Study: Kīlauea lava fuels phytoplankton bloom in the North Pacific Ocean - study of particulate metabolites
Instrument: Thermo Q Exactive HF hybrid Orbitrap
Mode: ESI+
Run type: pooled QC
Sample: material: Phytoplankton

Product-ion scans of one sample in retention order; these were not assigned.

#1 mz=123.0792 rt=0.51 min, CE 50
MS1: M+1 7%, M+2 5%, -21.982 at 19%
53.2442 65
56.1461 68
57.3909 59
78.5386 63
82.0532 100
89.1831 59
105.8040 65

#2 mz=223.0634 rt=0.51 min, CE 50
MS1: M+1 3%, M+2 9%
63.3396 82
68.6521 92
91.0580 100
95.6312 81
99.2196 78
99.6437 80
102.2254 76
107.0814 87
158.3844 86
172.9344 94

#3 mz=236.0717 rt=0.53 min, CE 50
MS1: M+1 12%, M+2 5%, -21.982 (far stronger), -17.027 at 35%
57.0705 26
72.9377 16
74.9315 13
84.9603 100
102.9706 16
113.9639 23
131.9742 20
179.1068 13
192.9772 18
230.9507 13

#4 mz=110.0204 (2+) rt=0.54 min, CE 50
67.0550 46
67.9356 40
68.0502 24
68.9829 23
81.0705 27
86.9933 46
87.0046 82
100.0248 69
105.0037 100
118.0352 30

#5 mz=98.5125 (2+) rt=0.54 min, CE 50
56.9655 100
72.9378 5
77.9994 5
87.0046 53
96.0098 7
113.9640 18
131.9743 11

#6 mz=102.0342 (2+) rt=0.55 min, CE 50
55.0550 43
56.9655 15
59.0499 16
60.9584 13
74.0607 28
78.9977 20
79.0185 14
83.0497 16
97.0081 100
120.0238 20

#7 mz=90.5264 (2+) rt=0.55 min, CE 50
56.9655 100
67.5106 36
72.9378 10
76.5158 23
79.0185 31
87.0046 82
88.0237 18
96.0098 11
113.9640 57
131.9743 31

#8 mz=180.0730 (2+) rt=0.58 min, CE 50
57.0706 22
82.0144 16
100.0248 100
118.0351 48
145.4888 18
197.9917 22
216.0175 28
234.0280 42
239.0334 36
257.0439 20

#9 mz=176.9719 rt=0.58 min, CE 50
105.0036 8
129.9937 31
131.0554 10
138.9990 100
141.0011 12
141.9998 18
149.0659 14
150.0066 24
151.0050 38
159.0502 18

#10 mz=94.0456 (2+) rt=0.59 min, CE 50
62.0245 6
71.0297 100
80.0349 25
100.0247 4

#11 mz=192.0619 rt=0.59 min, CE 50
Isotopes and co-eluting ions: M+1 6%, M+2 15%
82.0144 13
84.9603 14
86.9933 18
100.0248 53
105.0036 34
110.0090 13
118.0351 23
128.0194 100
146.0298 24
162.9938 13

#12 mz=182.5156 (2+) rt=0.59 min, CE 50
102.0223 6
117.9907 8
127.4783 10
133.9809 10
136.0010 9
136.4835 54
145.4888 100
145.9892 7
154.4940 10
156.9968 5

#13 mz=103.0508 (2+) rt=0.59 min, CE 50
56.9655 100
60.9584 53
67.5106 33
76.5158 17
79.0185 94
80.0350 19
84.0119 33
84.9603 49
88.0237 51
120.0327 32

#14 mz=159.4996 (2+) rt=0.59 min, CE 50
117.9907 7
124.9757 6
127.4783 8
132.9644 6
133.9809 16
136.4835 43
141.9696 12
145.4888 100
145.9893 6
154.4940 12

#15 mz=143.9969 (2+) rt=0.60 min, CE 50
128.9953 18
129.4934 24
137.5001 16
138.0005 83
138.4986 100
138.9989 16
140.5032 8
141.0013 11
149.5085 25
150.0066 30

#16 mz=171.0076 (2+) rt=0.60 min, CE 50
124.9757 5
127.4784 8
130.0170 6
132.9644 7
133.9809 12
136.4836 41
141.9696 10
145.4888 100
145.9893 6
154.4941 15

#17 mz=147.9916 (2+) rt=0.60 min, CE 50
64.9279 26
105.9543 4
123.9645 100
124.9678 3
132.9642 4
141.9695 6
145.4887 6
222.6147 7

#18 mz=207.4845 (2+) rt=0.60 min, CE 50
84.9603 100
102.0223 31
102.9707 18
120.0327 16
128.0194 35
172.4862 19
210.9432 15
242.9506 47
258.9281 23
260.9611 19

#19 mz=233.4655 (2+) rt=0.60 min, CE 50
84.9603 100
128.0194 27
158.4888 28
167.9682 57
179.4762 57
197.9688 39
198.4672 45
207.4722 26
237.9716 29
396.8753 33

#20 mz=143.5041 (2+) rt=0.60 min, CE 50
128.4948 28
128.9953 8
129.4933 9
137.5000 100
138.0005 31
138.4986 37
140.0027 10
149.0080 27
149.5086 10
150.0066 10

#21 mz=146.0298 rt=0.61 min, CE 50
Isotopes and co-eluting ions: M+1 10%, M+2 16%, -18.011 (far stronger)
62.9298 47
86.9932 5
104.9082 20
105.0037 8
117.0399 4
121.9663 100
122.9697 4
135.0324 6
135.0503 7
139.9970 8

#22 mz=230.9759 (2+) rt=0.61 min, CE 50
84.9603 21
165.4788 20
193.9492 57
201.9379 77
202.9543 52
205.4571 100
210.9431 100
211.9419 19
214.4623 50
219.9484 31

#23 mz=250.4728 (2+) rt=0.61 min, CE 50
84.9603 7
192.9323 8
201.9379 69
210.9432 100
213.4460 7
214.9473 9
219.9484 42
222.4512 7
244.9477 66
262.9583 25

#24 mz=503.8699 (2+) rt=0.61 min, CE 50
84.9603 100
433.8227 28
434.3231 27
434.8216 37
442.8282 62
443.3284 53
443.8272 79
444.3274 24
451.8341 22
452.8328 27

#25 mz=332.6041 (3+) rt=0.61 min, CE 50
84.9603 100
128.0194 52
375.8699 22
382.8593 47
383.3597 29
383.8543 31
384.8762 22
391.8645 41
392.3650 22
392.8619 32

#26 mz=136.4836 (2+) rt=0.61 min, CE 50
56.9655 37
100.0247 30
110.5264 16
113.0086 26
114.0402 51
118.0350 17
131.0190 100
132.0507 33
217.9698 98
217.9799 17

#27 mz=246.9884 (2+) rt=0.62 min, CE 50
84.9603 64
100.0248 28
102.0223 44
128.0194 48
171.4874 100
171.9880 48
172.4860 38
180.4926 30
181.9784 28
199.9888 45

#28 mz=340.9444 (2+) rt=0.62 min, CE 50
84.9603 70
214.9556 50
232.9303 14
232.9662 36
237.9716 100
242.9506 20
255.9821 37
302.9187 15
332.8952 24
520.8436 16

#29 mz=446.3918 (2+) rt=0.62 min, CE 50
84.9603 100
102.9707 18
128.0194 20
356.8784 42
357.3789 32
357.8773 44
358.3773 13
365.8839 40
366.3843 27
366.8830 39

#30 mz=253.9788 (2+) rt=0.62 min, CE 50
56.9655 22
84.9603 100
175.9571 35
179.4762 30
184.9624 20
212.9226 36
215.8374 66
230.9332 55
248.9432 25
396.8752 20
